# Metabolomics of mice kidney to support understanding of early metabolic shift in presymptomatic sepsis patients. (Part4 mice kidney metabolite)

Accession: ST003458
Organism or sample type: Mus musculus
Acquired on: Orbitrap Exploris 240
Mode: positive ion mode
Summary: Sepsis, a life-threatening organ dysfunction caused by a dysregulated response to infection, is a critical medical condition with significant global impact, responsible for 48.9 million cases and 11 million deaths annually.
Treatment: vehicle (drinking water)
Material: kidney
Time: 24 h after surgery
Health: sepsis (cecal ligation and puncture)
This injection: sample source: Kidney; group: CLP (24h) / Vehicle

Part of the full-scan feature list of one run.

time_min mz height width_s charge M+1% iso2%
6.61 522.339 4.4e5 3 - - -
6.62 549.783 2.8e6 3 2 62 -
6.62 256.166 1.6e6 3 - - -
6.62 727.330 1.4e6 3 - - -
6.62 680.412 1.3e6 3 2 79 -
6.62 433.748 1.2e6 3 - - -
6.62 446.240 9.6e5 3 - - -
6.62 619.814 8.9e5 4 2 64 -
6.62 712.869 8.2e5 3 - - -
6.62 296.158 8.2e5 3 - - -
6.62 453.943 8.0e5 3 - - -
6.62 629.646 7.3e5 3 - - -
6.62 497.480 5.8e5 3 - - -
6.62 395.263 5.6e5 3 - - -
6.62 704.858 4.8e5 3 2 102 -
6.62 310.174 4.7e5 3 - - -
6.62 368.161 3.6e5 3 - - -
6.62 709.719 3.3e5 3 - - -
6.63 255.132 1.3e6 4 - - -
6.63 553.994 1.1e6 3 - - -
6.63 561.049 1.0e6 3 2 77 -
6.63 561.299 9.0e5 3 - - -
6.63 829.985 7.2e5 3 - - -
6.63 807.396 6.6e5 3 - - -
6.63 405.217 6.4e5 3 - - -
6.63 748.063 6.3e5 3 3 77 -
6.63 772.756 6.1e5 3 3 129 -
6.63 521.748 5.5e5 5 - - -
6.63 557.330 5.0e5 3 - - -
6.63 389.240 4.7e5 4 - - -
6.63 568.347 4.5e5 3 - - -
6.64 76.039 2.2e6 3 - - -
6.64 373.245 2.1e6 4 1 20 -
6.64 623.843 1.8e6 3 - - -
6.64 829.408 1.4e6 3 2 74 -
6.64 553.275 1.4e6 3 3 98 -
6.64 845.438 1.2e6 2 - - -
6.64 623.592 1.2e6 3 2 99 -
6.64 778.169 1.1e6 3 - - -
6.64 777.917 9.4e5 3 2 61 -
6.64 634.945 9.3e5 3 - - -
6.64 693.428 9.3e5 3 - - -
6.64 831.617 8.4e5 3 - - -
6.64 831.412 8.3e5 2 - - -
6.64 845.188 8.1e5 3 - - -
6.64 829.759 7.2e5 3 3 129 -
6.64 395.227 6.7e5 3 - - -
6.64 746.469 6.5e5 3 - - -
6.64 499.275 5.8e5 3 - - -
6.64 688.136 5.6e5 4 - - -
6.64 283.126 4.5e5 3 - - -
6.64 585.302 3.5e5 3 - - -
6.65 668.875 2.2e6 3 2 81 -
6.65 675.387 1.9e6 4 3 111 -
6.65 399.128 1.6e6 3 - - -
6.65 346.180 1.5e6 3 - - -
6.65 334.180 1.2e6 3 - - -
6.65 359.229 8.1e5 4 - - -
6.65 624.344 5.6e5 4 - - -
6.65 860.398 4.6e5 5 - - -
6.65 831.122 3.7e5 4 3 145 -
6.65 381.211 3.3e5 5 - - -
6.66 612.312 2.1e6 3 3 107 -
6.66 203.139 1.8e6 3 - - -
6.66 853.479 1.8e6 2 2 101 -
6.66 663.329 1.7e6 4 2 97 -
6.66 622.959 1.6e6 2 - - -
6.66 698.849 1.4e6 3 2 88 -
6.66 318.202 1.3e6 3 - - -
6.66 516.339 1.2e6 3 - - -
6.66 281.099 9.7e5 3 - - -
6.66 709.075 9.3e5 3 - - -
6.66 754.918 8.9e5 3 - - -
6.66 799.926 7.1e5 6 - - -
6.66 413.276 6.9e5 3 - - -
6.66 842.126 6.3e5 3 - - -
6.66 430.266 5.4e5 6 - - -
6.66 225.121 5.4e5 4 - - -
6.66 631.595 5.3e5 3 - - -
6.66 226.144 5.0e5 6 - - -
6.66 437.240 4.7e5 3 - - -
6.66 350.206 4.3e5 5 - - -
6.66 679.869 3.2e5 3 - - -
6.66 737.373 3.1e5 4 - - -
6.67 290.150 1.2e6 3 - - -
6.67 227.175 1.1e6 5 - - -
6.67 330.239 1.1e6 3 - - -
6.67 317.227 9.4e5 5 - - -
6.67 486.292 8.5e5 3 - - -
6.67 397.185 7.8e5 3 - - -
6.67 631.845 7.5e5 3 - - -
6.67 799.676 7.5e5 6 2 72 -
6.67 458.297 6.7e5 3 - - -
6.67 435.273 6.6e5 3 - - -
6.67 917.965 5.0e5 3 2 153 -
6.69 741.383 2.4e6 3 3 119 -
6.69 813.680 2.4e6 3 1 55 -
6.69 534.310 2.3e6 3 2 48 -
6.69 276.126 2.3e6 3 - - -
6.69 590.969 1.8e6 3 3 96 -
6.69 524.782 1.4e6 3 2 57 -
6.69 825.954 1.3e6 3 2 73 -
6.69 720.147 1.2e6 3 - - -
6.69 689.358 1.0e6 3 - - -
6.69 261.144 9.7e5 3 - - -
6.69 651.546 8.4e5 3 - - -
6.69 560.402 8.4e5 3 - - -
6.69 601.356 7.5e5 4 2 90 -
6.69 463.751 7.1e5 3 - - -
6.69 651.344 7.1e5 3 - - -
6.69 531.789 6.7e5 3 - - -
6.69 199.180 6.4e5 3 - - -
6.69 918.809 6.3e5 3 - - -
6.69 689.108 6.0e5 3 - - -
6.69 553.641 3.6e5 3 - - -
6.69 444.282 3.2e5 5 - - -
6.70 711.926 2.5e6 3 2 78 -
6.70 239.137 1.9e6 3 - - -
6.70 596.290 1.5e6 5 2 39 -
6.70 648.365 1.2e6 3 2 68 -
6.70 360.213 9.1e5 2 - - -
6.70 886.449 8.6e5 3 - - -
6.70 630.360 8.0e5 3 - - -
6.70 157.133 7.2e5 3 - - -
6.70 599.653 6.9e5 3 - - -
6.70 185.128 6.8e5 4 - - -
6.70 568.831 6.8e5 3 - - -
6.70 283.142 6.0e5 3 - - -
6.70 779.418 4.9e5 2 - - -
6.70 460.277 4.4e5 4 - - -
6.70 791.400 3.2e5 3 - - -
6.71 804.414 2.7e6 3 - - -
6.71 243.170 2.4e6 3 1 13 23
6.71 588.306 2.0e6 3 - - -
6.71 354.200 1.8e6 3 - - -
6.71 783.737 1.6e6 3 3 147 -
6.71 804.163 1.6e6 3 2 150 -
6.71 594.312 1.4e6 3 - - -
6.71 674.051 1.4e6 3 3 120 -
6.71 375.130 1.3e6 3 - - -
6.71 804.916 1.3e6 3 - - -
6.71 788.910 1.3e6 3 2 104 -
6.71 596.039 1.2e6 3 2 96 -
6.71 588.055 1.1e6 3 2 57 -
6.71 794.382 1.0e6 3 3 124 -
6.71 447.282 9.4e5 2 - - -
6.71 671.050 8.3e5 3 3 129 -
6.71 289.116 6.1e5 3 - - -
6.71 506.041 5.7e5 3 - - -
6.71 366.202 5.2e5 4 - - -
6.71 505.790 5.0e5 2 - - -
6.71 644.334 4.3e5 3 - - -
6.71 360.196 4.3e5 4 - - -
6.71 721.399 4.2e5 3 - - -
6.71 652.360 4.1e5 3 - - -
6.71 400.186 3.5e5 3 - - -
6.72 586.815 1.7e6 3 - - -
6.72 412.210 1.3e6 3 - - -
6.72 696.169 9.6e5 3 - - -
6.72 336.138 9.0e5 4 - - -
6.72 393.757 7.6e5 3 - - -
6.72 515.319 7.6e5 3 - - -
6.72 695.919 6.5e5 4 2 137 -
6.72 537.303 4.0e5 3 - - -
6.73 591.810 2.2e6 3 2 60 -
6.73 520.333 2.1e6 3 - - -
6.73 297.142 1.2e6 3 - - -
6.73 559.344 1.0e6 3 2 68 -
6.73 269.147 1.0e6 3 - - -
6.73 628.664 1.0e6 3 3 109 -
6.73 416.732 9.6e5 2 - - -
6.73 723.805 7.6e5 3 - - -
6.73 723.604 7.3e5 3 - - -
6.73 275.113 5.7e5 5 - - -
6.73 904.253 5.5e5 3 2 73 -
6.73 799.426 5.2e5 7 - - -
6.73 703.048 5.0e5 5 - - -
6.73 928.226 3.9e5 3 - - -
6.73 73.065 3.4e5 5 - - -
6.74 679.757 1.5e6 3 3 99 -
6.74 520.351 1.4e6 2 - - -
6.74 510.320 1.0e6 3 - - -
6.74 730.399 9.8e5 3 - - -
6.74 510.069 9.7e5 3 2 60 -
6.74 378.203 9.4e5 3 - - -
6.74 548.304 8.8e5 3 2 49 -
6.74 713.423 8.3e5 3 1 46 -
6.74 684.401 7.5e5 3 - - -
6.74 730.732 6.0e5 3 - - -
6.74 904.505 4.2e5 4 - - -
6.74 731.443 3.6e5 3 3 94 -
6.75 338.205 2.0e6 3 - - -
6.75 494.779 1.5e6 3 - - -
6.75 261.145 1.5e6 3 - - -
6.75 309.181 1.2e6 4 1 14 -
6.75 807.918 1.1e6 3 2 67 -
6.75 490.246 1.0e6 3 - - -
6.75 646.738 1.0e6 3 - - -
6.75 646.536 9.6e5 3 - - -
6.75 403.251 8.4e5 3 - - -
